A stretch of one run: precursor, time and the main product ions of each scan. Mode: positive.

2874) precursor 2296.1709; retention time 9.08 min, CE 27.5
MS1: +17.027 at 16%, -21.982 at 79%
597.487,1000 / 780.554,963 / 721.481,751 / 184.074,340 / 575.505,292 / 198.089,178 / 781.560,146 / 598.487,120 / 722.485,90 / 772.587,59 / 502.331,57 / 1157.334,41 / 507.834,38 / 465.241,38 / 1538.103,37 / 478.331,34 / 503.336,29 / 1175.421,27 / 1461.729,26 / 576.512,25 / 597.404,20 / 254.019,18 / 177.969,16 / 203.442,15

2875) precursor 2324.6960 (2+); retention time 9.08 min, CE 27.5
758.570,1000 / 780.558,780 / 808.582,515 / 781.560,506 / 597.488,403 / 722.484,366 / 721.479,360 / 782.569,338 / 598.494,298 / 759.581,288 / 575.506,188 / 1566.164,185 / 806.575,175 / 723.487,139 / 507.857,134 / 809.590,129 / 1567.159,119 / 772.601,111 / 1291.501,104 / 647.505,101 / 1118.756,94 / 802.132,82 / 384.079,78 / 423.776,72

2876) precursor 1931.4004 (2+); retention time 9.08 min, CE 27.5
780.555,1000 / 597.487,792 / 721.481,737 / 781.558,536 / 598.490,348 / 722.481,325 / 575.504,213 / 806.569,160 / 747.501,124 / 782.563,122 / 758.577,118 / 804.559,116 / 623.505,107 / 599.495,87 / 621.489,86 / 807.577,78 / 723.483,71 / 805.556,70 / 745.478,67 / 576.509,61 / 1539.124,57 / 1538.117,53 / 3194.474,51 / 647.506,50 / 1540.154,48 / 622.489,42 / 1251.310,39 / 957.724,37 / 624.512,36 / 465.239,35 / 780.669,32 / 426.583,30

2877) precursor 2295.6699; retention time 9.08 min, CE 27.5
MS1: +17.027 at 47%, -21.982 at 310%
597.488,1000 / 780.553,835 / 721.480,663 / 184.074,445 / 575.507,318 / 198.090,180 / 502.330,165 / 478.332,139 / 1157.332,114 / 598.493,103 / 1156.839,68 / 781.565,66 / 1538.118,59 / 1052.771,55 / 479.339,47 / 722.493,47 / 503.338,43 / 709.420,40 / 699.771,39 / 237.579,32 / 215.469,31 / 157.829,29

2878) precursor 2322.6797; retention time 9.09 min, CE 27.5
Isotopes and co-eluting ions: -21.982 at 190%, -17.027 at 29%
597.487,1000 / 780.553,686 / 721.479,641 / 184.074,582 / 781.554,347 / 575.506,332 / 598.492,311 / 722.488,304 / 198.090,222 / 647.506,199 / 623.505,137 / 576.510,113 / 648.510,102 / 830.573,97 / 723.488,84 / 621.486,82 / 771.498,82 / 782.572,80 / 747.496,78 / 624.500,66 / 758.567,63 / 804.545,61 / 599.494,59 / 2048.250,57 / 806.566,53 / 745.488,52 / 869.693,47 / 481.341,40 / 185.309,37 / 185.078,29

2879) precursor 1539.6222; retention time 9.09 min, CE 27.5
184.074,1000 / 146.982,158 / 597.487,135 / 598.490,85 / 721.481,76 / 780.551,65 / 781.555,53 / 722.487,51 / 575.503,36 / 198.089,34 / 576.508,32 / 125.000,28 / 782.570,23 / 758.565,12

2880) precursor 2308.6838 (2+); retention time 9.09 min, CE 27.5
780.555,1000 / 597.488,604 / 721.479,573 / 781.556,299 / 804.555,198 / 722.486,164 / 598.494,141 / 621.493,120 / 575.509,117 / 745.477,90 / 758.565,89 / 1538.125,87 / 4290.951,78 / 3377.137,73 / 1157.328,71 / 1549.112,68 / 1307.989,60 / 772.581,58 / 792.359,57 / 1216.199,56 / 575.107,53 / 1117.023,52

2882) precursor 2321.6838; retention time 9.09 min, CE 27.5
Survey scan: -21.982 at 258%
597.487,1000 / 780.553,778 / 721.482,697 / 184.074,451 / 575.507,318 / 598.493,273 / 621.489,236 / 198.089,220 / 781.558,217 / 722.495,169 / 647.506,158 / 804.541,94 / 830.571,94 / 1844.302,92 / 622.497,82 / 599.497,77 / 799.654,73 / 623.506,71 / 631.724,62 / 418.263,59 / 470.563,57 / 220.862,54 / 224.376,53 / 220.156,52 / 414.052,52 / 307.524,51 / 264.239,49 / 188.736,42 / 170.271,42

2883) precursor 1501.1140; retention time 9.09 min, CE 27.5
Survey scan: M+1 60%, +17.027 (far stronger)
184.074,1000 / 185.079,45 / 847.542,41 / 238.289,40 / 142.101,35 / 619.818,34 / 454.342,34 / 175.086,30

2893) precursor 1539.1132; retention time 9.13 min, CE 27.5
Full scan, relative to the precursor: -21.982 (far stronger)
597.487,1000 / 146.982,919 / 598.490,487 / 721.480,482 / 184.074,441 / 780.554,400 / 722.483,264 / 575.505,261 / 781.558,258 / 576.509,119 / 198.089,105 / 465.238,46 / 599.496,23 / 147.985,20 / 263.238,17 / 466.240,15 / 109.101,14 / 188.009,14 / 125.000,14 / 502.332,13 / 441.242,13 / 239.238,12 / 782.572,12 / 598.419,12 / 478.331,11 / 577.510,10 / 723.486,10 / 758.569,10

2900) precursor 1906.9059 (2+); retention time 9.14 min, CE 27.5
780.553,1000 / 597.488,574 / 721.480,510 / 758.572,428 / 781.557,291 / 598.493,158 / 722.481,156 / 502.333,129 / 575.505,114 / 759.578,82 / 1516.124,81 / 1538.128,70 / 1539.097,69 / 1527.630,62 / 772.588,54 / 1527.118,49 / 2899.416,46 / 2507.605,40 / 3146.722,40 / 2671.028,39 / 1528.100,38 / 1255.015,37 / 478.332,36 / 1452.550,34 / 1149.328,33 / 483.720,32

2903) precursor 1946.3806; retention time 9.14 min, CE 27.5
184.074,1000 / 575.504,125 / 146.982,124 / 502.332,102 / 597.487,97 / 198.090,75 / 576.502,75 / 598.487,72 / 722.488,61 / 721.484,58 / 758.565,48 / 624.511,44 / 478.331,40 / 185.077,39 / 738.365,39 / 379.285,33 / 170.696,24 / 140.420,23 / 152.682,23

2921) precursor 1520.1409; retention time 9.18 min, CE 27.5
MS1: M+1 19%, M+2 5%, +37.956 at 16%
184.074,1000 / 185.077,195 / 186.078,96 / 125.000,34 / 198.089,16 / 760.568,12 / 761.573,12 / 759.564,10

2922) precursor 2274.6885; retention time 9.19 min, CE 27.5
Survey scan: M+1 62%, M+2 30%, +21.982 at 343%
184.074,1000 / 758.572,121 / 198.089,26 / 185.077,24 / 1915.576,24 / 2049.997,22 / 759.580,21 / 1543.799,18 / 1465.612,17 / 184.098,17 / 1441.697,16 / 499.088,15 / 615.086,14 / 404.527,14

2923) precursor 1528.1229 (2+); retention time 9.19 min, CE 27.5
502.331,1000 / 780.549,977 / 758.570,757 / 597.487,702 / 721.480,581 / 781.555,445 / 1528.106,374 / 1148.839,360 / 478.330,353 / 598.488,278 / 575.507,264 / 770.572,263 / 722.485,242 / 503.335,228 / 1149.344,222 / 759.581,218 / 1020.727,188 / 772.583,83 / 576.508,76 / 479.338,68 / 2622.628,65 / 1037.792,62 / 1427.743,62 / 2233.114,60 / 782.554,59 / 1020.228,56 / 723.494,49 / 765.742,48 / 935.105,47 / 770.066,47 / 309.223,43 / 283.149,34 / 263.086,32

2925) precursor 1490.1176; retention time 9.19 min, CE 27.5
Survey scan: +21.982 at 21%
184.074,1000 / 185.077,55 / 125.000,29 / 198.089,19 / 758.568,12 / 104.107,11 / 732.555,10

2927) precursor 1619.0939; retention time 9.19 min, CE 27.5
184.074,1000 / 185.078,41 / 125.000,25 / 1315.244,18 / 975.235,18 / 910.983,15 / 198.090,15 / 184.098,15 / 364.381,13 / 329.479,12

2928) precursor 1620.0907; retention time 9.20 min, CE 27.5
184.074,1000 / 185.077,81 / 125.000,26 / 1248.279,22 / 186.078,18 / 180.068,14 / 168.677,11

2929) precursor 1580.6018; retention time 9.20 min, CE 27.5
184.074,1000 / 502.332,149 / 185.077,107 / 198.090,86 / 146.981,75 / 576.504,73 / 670.360,58 / 575.504,57 / 296.968,53 / 234.367,45 / 204.969,41 / 124.999,37 / 144.757,35 / 158.087,33 / 134.509,31 / 126.578,29 / 132.401,28

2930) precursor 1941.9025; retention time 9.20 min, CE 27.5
502.331,1000 / 184.074,798 / 198.090,589 / 597.488,580 / 721.481,427 / 478.329,416 / 780.556,357 / 503.335,327 / 575.506,327 / 146.982,282 / 504.347,266 / 1170.340,206 / 791.058,198 / 621.490,179 / 804.556,171 / 601.523,162 / 623.503,142 / 598.495,142 / 797.519,135 / 479.338,132 / 1076.771,132 / 777.553,116 / 1078.788,113 / 820.525,112 / 737.454,100 / 647.507,98 / 1100.214,97 / 139.015,91 / 364.505,74 / 248.971,67 / 303.677,66 / 148.826,55

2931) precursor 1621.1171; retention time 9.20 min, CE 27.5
184.074,1000 / 185.077,133 / 1050.374,53 / 574.277,44 / 622.930,41 / 323.646,34 / 191.341,29 / 144.268,29 / 125.725,21

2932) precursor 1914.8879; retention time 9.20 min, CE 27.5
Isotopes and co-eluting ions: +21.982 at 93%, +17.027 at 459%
184.074,1000 / 502.330,641 / 478.330,328 / 198.090,327 / 777.548,235 / 1052.764,197 / 575.507,168 / 1156.338,156 / 796.514,154 / 1156.837,127 / 797.511,114 / 920.505,113 / 503.334,105 / 778.042,92 / 1076.758,91 / 479.337,83 / 413.619,72 / 402.718,68 / 287.572,66 / 523.251,61 / 185.076,61 / 247.603,61 / 375.074,60 / 224.224,52 / 149.132,46 / 145.467,39

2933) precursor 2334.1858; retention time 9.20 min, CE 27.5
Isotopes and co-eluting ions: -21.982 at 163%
597.488,1000 / 780.553,781 / 721.475,637 / 184.074,477 / 623.507,399 / 806.569,316 / 747.497,281 / 198.089,274 / 575.505,270 / 598.495,232 / 781.559,202 / 601.521,201 / 502.333,201 / 621.493,191 / 504.346,130 / 647.507,128 / 722.480,125 / 771.497,118 / 745.486,106 / 791.065,105 / 1304.289,91 / 588.620,88 / 279.958,66 / 244.109,63 / 174.818,62 / 223.785,59

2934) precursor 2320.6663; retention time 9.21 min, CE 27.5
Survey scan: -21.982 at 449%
597.489,1000 / 780.555,998 / 184.074,913 / 502.330,730 / 478.332,642 / 198.090,638 / 721.480,602 / 575.504,394 / 621.494,303 / 804.546,292 / 503.336,253 / 806.556,206 / 820.523,193 / 1170.359,179 / 504.349,177 / 783.891,160 / 745.480,156 / 822.552,141 / 317.765,129

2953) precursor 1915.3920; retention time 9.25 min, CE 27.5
184.074,1000 / 478.327,113 / 502.334,102 / 198.090,99 / 506.105,94 / 146.982,88 / 307.239,76 / 185.077,75 / 284.691,70 / 204.563,68 / 211.073,64 / 222.120,62 / 192.268,61 / 167.250,58 / 221.312,57 / 146.033,44

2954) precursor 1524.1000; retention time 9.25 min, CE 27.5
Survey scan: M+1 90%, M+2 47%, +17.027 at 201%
184.074,1000 / 125.000,32 / 784.585,29

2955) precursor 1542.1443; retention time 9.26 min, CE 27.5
184.074,1000 / 125.000,33 / 784.587,19 / 758.574,19 / 198.090,16

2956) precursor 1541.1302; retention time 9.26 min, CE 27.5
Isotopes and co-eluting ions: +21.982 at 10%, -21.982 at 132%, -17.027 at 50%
184.074,1000 / 185.077,38 / 125.000,33 / 198.089,25 / 146.982,19 / 502.331,16 / 758.572,15 / 597.487,14 / 782.568,10 / 598.491,10

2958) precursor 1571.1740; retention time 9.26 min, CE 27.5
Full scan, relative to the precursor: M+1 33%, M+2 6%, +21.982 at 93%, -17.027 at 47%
184.074,1000 / 185.077,165 / 186.078,49 / 502.331,41 / 125.000,36 / 198.090,34 / 786.594,22 / 785.589,21 / 503.335,21 / 504.346,15 / 478.332,10

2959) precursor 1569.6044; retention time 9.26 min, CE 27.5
184.074,1000 / 185.077,69 / 125.000,33 / 784.586,26 / 198.089,24 / 785.590,23 / 502.330,16

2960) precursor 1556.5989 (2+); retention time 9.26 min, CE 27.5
502.331,1000 / 1177.820,471 / 1556.603,439 / 1177.333,370 / 478.331,322 / 575.503,213 / 503.337,181 / 812.489,177 / 623.502,165 / 1164.314,158 / 504.342,142 / 1164.821,135 / 780.552,131 / 597.487,128 / 807.575,115 / 781.560,112 / 601.522,97 / 747.501,97 / 772.586,94 / 680.247,90 / 784.592,88 / 721.482,88 / 598.492,86 / 494.235,79 / 806.573,76 / 1178.319,71 / 722.479,68 / 748.493,64 / 758.571,57 / 624.511,56 / 602.526,53 / 877.070,53 / 759.583,50 / 1851.322,48 / 1068.738,46 / 518.234,46

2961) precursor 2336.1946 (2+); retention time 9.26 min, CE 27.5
780.554,1000 / 806.569,869 / 623.503,625 / 597.487,607 / 721.481,503 / 747.496,476 / 781.556,406 / 807.574,320 / 598.488,208 / 722.483,201 / 624.505,189 / 748.497,171 / 1564.136,131 / 601.518,106 / 575.501,90 / 782.556,78 / 1565.135,62 / 808.580,49 / 621.491,44 / 602.528,44 / 745.485,43 / 465.242,40 / 576.510,40 / 772.597,40 / 804.548,37 / 798.612,37 / 749.498,37 / 1539.116,35 / 599.501,35 / 771.495,35 / 647.507,35 / 1590.158,33 / 1538.120,32 / 723.491,30 / 1566.166,30 / 625.507,28

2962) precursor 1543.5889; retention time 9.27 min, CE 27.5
184.074,1000 / 185.077,65 / 125.000,36 / 198.089,17 / 758.572,10

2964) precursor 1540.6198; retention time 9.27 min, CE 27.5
184.074,1000 / 146.982,47 / 597.487,33 / 125.000,33 / 598.491,28 / 198.089,27 / 782.569,23 / 758.571,19 / 780.552,16 / 721.480,16 / 502.330,15 / 781.559,14 / 722.484,14 / 575.506,12 / 599.495,10

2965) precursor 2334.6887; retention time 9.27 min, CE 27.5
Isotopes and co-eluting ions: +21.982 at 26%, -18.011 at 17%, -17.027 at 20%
597.487,1000 / 623.504,846 / 780.556,775 / 184.074,705 / 721.482,521 / 747.495,401 / 806.569,391 / 198.089,331 / 598.494,278 / 575.507,236 / 781.563,181 / 601.521,165 / 621.490,152 / 748.505,122 / 807.584,115 / 624.506,105 / 1974.443,102 / 722.490,100 / 2290.521,99 / 576.506,94 / 1096.480,83 / 599.503,82 / 185.077,75 / 204.124,73 / 543.025,70 / 465.238,70 / 583.259,70 / 192.383,52

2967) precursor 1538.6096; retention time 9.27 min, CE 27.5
597.487,1000 / 146.982,667 / 721.480,509 / 780.554,437 / 575.505,240 / 184.074,107 / 598.490,71 / 198.089,64 / 722.478,53 / 781.551,46 / 465.240,43 / 576.508,27 / 1164.365,18 / 188.008,15 / 123.117,14 / 597.571,14 / 113.134,13 / 449.903,13 / 141.046,12 / 160.828,11 / 149.230,11

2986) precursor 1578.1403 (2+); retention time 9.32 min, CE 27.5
623.502,1000 / 806.569,896 / 747.496,688 / 807.572,436 / 624.506,353 / 597.487,338 / 780.554,325 / 748.501,313 / 721.480,260 / 598.491,197 / 601.522,194 / 781.555,168 / 599.509,131 / 808.571,105 / 722.480,98 / 600.512,88 / 575.508,88 / 602.524,87 / 313.275,65 / 782.568,56 / 749.506,56 / 625.509,46 / 647.507,42 / 621.491,41 / 648.503,41 / 623.606,39 / 465.243,33 / 1364.024,33 / 758.565,33 / 1946.204,30 / 504.351,23 / 502.337,22 / 461.451,21 / 471.177,21 / 326.236,20

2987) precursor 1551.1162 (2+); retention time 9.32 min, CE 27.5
780.553,1000 / 784.588,986 / 597.487,893 / 785.590,841 / 721.479,646 / 806.572,279 / 623.503,269 / 575.505,229 / 781.561,183 / 747.498,146 / 598.491,122 / 722.487,120 / 2585.552,98 / 2176.330,86 / 1939.436,78 / 760.583,67 / 530.780,66 / 397.672,64 / 544.075,55 / 237.816,41

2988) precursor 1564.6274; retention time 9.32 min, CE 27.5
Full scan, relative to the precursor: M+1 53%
623.503,1000 / 146.982,924 / 597.487,894 / 747.495,476 / 780.554,473 / 721.480,449 / 806.570,410 / 184.074,390 / 575.505,255 / 601.519,241 / 198.090,135 / 624.505,119 / 598.488,115 / 465.239,84 / 781.561,80 / 722.488,79 / 748.496,67 / 807.574,63 / 602.525,34 / 621.492,32 / 622.489,28 / 576.510,25 / 806.420,20 / 746.486,20 / 1213.586,19 / 467.256,18 / 1027.757,18 / 502.332,17 / 524.315,17 / 804.543,16 / 109.101,16 / 188.009,15 / 599.499,14 / 598.569,13 / 461.014,13 / 185.077,12

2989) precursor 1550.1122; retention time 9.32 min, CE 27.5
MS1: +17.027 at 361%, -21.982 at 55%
184.074,1000 / 784.586,43 / 125.000,29 / 185.077,13 / 597.489,13 / 146.982,10

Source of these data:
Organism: Mus musculus
Instrument: Thermo Q Exactive Orbitrap
Treatment: dimethyl fumarate
Medium: linoleic acid-enriched diet
Material: blood plasma
This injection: sample source: Plasma; diet: LA; chromatography: Reversed phase; Thermo Acclaim C30 (150 x 2.1mm,3um)
Project: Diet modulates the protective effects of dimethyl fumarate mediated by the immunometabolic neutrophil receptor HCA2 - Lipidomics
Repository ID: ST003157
